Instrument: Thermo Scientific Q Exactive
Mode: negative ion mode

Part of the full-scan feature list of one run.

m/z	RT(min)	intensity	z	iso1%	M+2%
695.312	1.09	6.4e5	1	34	7
91.022	1.12	1.2e6	-	-	-
165.041	1.13	1.6e7	1	4	7
149.009	1.13	2.2e6	-	-	-
166.040	1.13	1.6e6	1	4	-
388.156	1.13	8.4e5	1	25	-
343.170	1.13	5.1e5	1	27	-
389.291	1.14	8.0e7	1	23	2
313.078	1.14	1.8e7	1	6	14
417.322	1.14	5.7e6	1	20	3
314.078	1.14	3.1e6	1	8	9
91.022	1.14	1.9e6	-	-	-
473.282	1.14	1.5e6	1	24	-
365.246	1.14	1.2e6	1	20	32
447.064	1.14	1.1e6	1	25	20
371.066	1.14	9.8e5	1	25	18
375.275	1.14	9.0e5	1	26	-
93.001	1.14	7.8e5	-	-	-
387.097	1.14	7.5e5	1	17	17
450.093	1.14	6.2e5	1	22	18
250.145	1.14	5.3e5	1	16	-
524.111	1.14	5.1e5	1	41	-
392.265	1.15	1.7e6	1	21	-
361.260	1.15	1.2e6	1	20	-
359.048	1.15	1.1e6	1	14	11
339.200	1.15	7.9e5	1	22	-
433.317	1.15	6.0e5	-	-	-
431.301	1.15	5.5e5	1	31	-
325.184	1.16	1.5e6	1	24	5
239.060	1.17	4.7e7	1	6	10
223.028	1.17	1.5e7	1	5	9
473.218	1.17	9.4e6	1	28	4
240.059	1.17	7.2e6	1	6	6
297.047	1.17	3.1e6	1	5	11
305.215	1.17	2.8e6	1	14	-
224.028	1.17	2.2e6	1	5	7
373.045	1.17	2.1e6	1	20	17
311.169	1.17	2.0e6	1	16	5
299.081	1.17	1.3e6	1	9	-
297.153	1.17	7.8e5	1	16	-
315.058	1.17	6.7e5	-	-	-
298.047	1.17	6.4e5	-	-	-
403.270	1.17	6.3e5	1	22	-
319.231	1.17	5.0e5	1	14	-
291.200	1.18	5.6e6	1	16	4
454.051	1.18	6.7e5	1	27	20
277.184	1.20	9.6e6	1	15	4
245.895	1.20	5.4e5	-	-	-
327.233	1.21	1.7e7	1	23	2
146.966	1.21	5.7e6	-	-	-
329.248	1.21	4.8e6	1	24	-
98.949	1.21	2.6e6	-	-	-
331.264	1.21	1.8e6	1	21	-
243.899	1.21	1.8e6	-	-	-
100.946	1.21	9.1e5	-	-	-
307.264	1.21	7.9e5	1	18	-
402.020	1.21	7.8e5	-	-	-
343.285	1.21	5.3e5	-	-	-
148.952	1.21	5.2e5	-	-	-
283.264	1.22	2.9e7	1	18	1
303.233	1.22	2.3e7	1	22	2
281.248	1.22	1.2e7	1	20	-
299.026	1.22	2.9e6	-	-	-
305.248	1.22	2.0e6	1	17	-
380.033	1.22	6.2e5	-	-	-
269.248	1.22	5.8e5	-	-	-
300.026	1.22	5.5e5	-	-	-
255.233	1.22	4.9e7	1	17	1
279.233	1.22	1.3e7	1	19	-
301.217	1.22	7.8e6	1	21	-
225.062	1.22	3.5e6	1	5	6
241.039	1.22	1.7e6	-	-	-
454.188	1.22	1.7e6	1	23	-
315.254	1.22	1.1e6	1	20	-
253.217	1.22	1.0e6	-	-	-
451.214	1.22	9.6e5	1	21	-
225.008	1.22	7.4e5	-	-	-
241.217	1.22	5.3e5	-	-	-
293.176	1.23	1.8e6	1	17	-
144.045	1.23	1.5e6	1	20	-
554.346	1.23	1.4e6	1	33	-
297.243	1.23	8.8e5	1	13	-
602.346	1.23	8.6e5	-	-	-
227.202	1.23	7.2e5	-	-	-
582.377	1.23	7.0e5	-	-	-
244.137	1.23	6.9e5	-	-	-
295.609	1.23	6.5e5	-	-	-
269.212	1.23	6.1e5	-	-	-
253.145	1.23	6.1e5	-	-	-
235.170	1.23	6.0e5	-	-	-
195.139	1.23	6.0e5	-	-	-
242.176	1.24	7.0e6	1	12	-
269.139	1.24	1.2e6	1	13	-
179.038	1.24	7.4e5	-	-	-
228.160	1.24	6.8e5	-	-	-
148.906	1.24	5.2e5	-	-	-
172.991	1.24	5.1e5	-	-	-
134.865	1.25	2.7e6	-	-	-
514.284	1.25	9.7e5	1	28	-
159.869	1.26	6.7e5	-	-	-
174.992	1.27	8.1e5	-	-	-
217.003	1.28	6.7e6	1	6	1
123.902	1.28	6.2e6	1	1	44
234.976	1.28	4.6e6	1	6	1
147.946	1.28	1.1e6	-	-	-
201.025	1.28	1.1e6	1	8	14
314.946	1.28	1.0e6	-	-	-
127.897	1.28	9.9e5	-	-	-
159.869	1.28	8.4e5	-	-	-
96.970	1.28	6.3e5	-	-	-
155.874	1.29	5.8e6	1	1	78
181.917	1.29	5.7e5	-	-	-
149.945	1.29	5.2e5	-	-	-
178.880	1.30	2.1e6	-	-	-
179.918	1.30	1.3e6	-	-	-
180.878	1.30	9.8e5	-	-	-
126.905	1.30	6.7e5	-	-	-
105.989	1.31	7.8e6	-	-	-
146.908	1.31	6.5e6	1	2	45
236.971	1.31	1.7e6	1	6	-
134.866	1.31	5.6e5	-	-	-
119.035	1.54	2.5e7	1	5	1
143.991	1.54	6.0e5	-	-	-
146.966	1.56	5.5e6	-	-	-
248.023	1.57	1.6e6	1	9	4
95.025	1.57	7.9e5	1	5	-
126.905	1.58	1.6e6	-	-	-
119.017	1.67	5.3e5	-	-	-
85.999	1.71	1.6e7	-	-	-
389.291	1.83	5.3e5	1	22	-
181.134	1.85	9.0e5	1	10	-
209.949	1.86	2.7e6	1	13	13
243.899	1.87	2.3e7	-	-	-
283.264	1.87	2.1e7	1	18	2
245.894	1.87	8.8e6	-	-	-
247.892	1.87	1.2e6	1	4	25
269.248	1.87	1.1e6	1	15	-
244.897	1.87	1.0e6	-	-	-
281.248	1.87	9.5e5	1	19	-
241.156	1.87	7.7e5	1	12	-
124.984	1.87	6.6e5	-	-	-
211.134	1.87	5.0e5	1	14	-
255.233	1.88	3.6e7	1	17	1
227.202	1.88	1.5e6	1	14	-
241.217	1.88	9.5e5	1	18	-
315.254	1.88	7.6e5	1	16	32
430.390	1.89	1.6e6	1	25	-
297.243	1.89	8.0e5	1	20	-
265.075	1.89	7.0e5	-	-	-
95.025	1.90	5.2e6	1	4	-
293.176	1.90	5.0e6	1	18	-
554.346	1.90	4.1e6	1	24	3
157.123	1.90	2.5e6	1	9	-
199.170	1.90	2.0e6	1	11	-
602.346	1.90	2.0e6	1	28	-
248.023	1.90	1.5e6	1	6	3
582.377	1.90	1.4e6	1	31	-
578.346	1.90	1.1e6	1	26	-
269.212	1.90	1.0e6	1	16	-
253.144	1.90	9.7e5	1	13	-
224.165	1.90	8.5e5	1	10	-
171.139	1.90	8.1e5	1	8	-
356.171	1.90	7.2e5	-	-	-
402.359	1.90	6.8e5	-	-	-
143.108	1.90	5.9e5	1	8	-
580.362	1.90	5.5e5	1	23	-
129.056	1.91	1.4e6	1	7	-
202.091	1.91	1.1e6	-	-	-
512.268	1.93	7.8e5	1	27	-
514.284	1.95	2.9e6	1	25	4
248.997	1.96	1.6e6	1	10	4
83.025	1.97	1.7e6	1	4	-
242.176	1.97	1.1e6	1	12	-
217.003	2.01	1.0e6	-	-	-
167.851	2.04	8.6e5	-	-	-
78.919	2.05	3.6e6	-	-	-
169.849	2.05	1.2e6	-	-	-
80.917	2.06	4.2e6	-	-	-
142.917	2.06	1.6e6	-	-	-
140.919	2.06	1.5e6	-	-	-
222.765	2.06	1.1e6	-	-	-
224.763	2.06	9.2e5	-	-	-
220.767	2.06	5.2e5	-	-	-
165.078	2.12	5.1e5	1	8	-
178.815	2.17	5.2e5	-	-	-
146.966	2.19	5.7e6	-	-	-
168.066	2.38	7.2e6	-	-	-
150.056	2.38	1.0e6	-	-	-
254.015	2.39	1.7e6	1	6	-
253.031	2.39	6.8e5	1	6	-
169.070	2.41	6.5e5	1	7	-
166.051	2.41	5.5e5	1	9	-
87.009	2.42	3.4e6	1	3	1
243.899	2.44	3.2e6	-	-	-
71.013	2.44	2.8e6	1	3	-
245.894	2.45	1.3e6	-	-	-
187.861	2.45	5.3e5	-	-	-
216.880	2.46	1.1e6	-	-	-
123.902	2.47	2.4e6	1	1	-
326.110	2.47	8.4e5	1	12	-
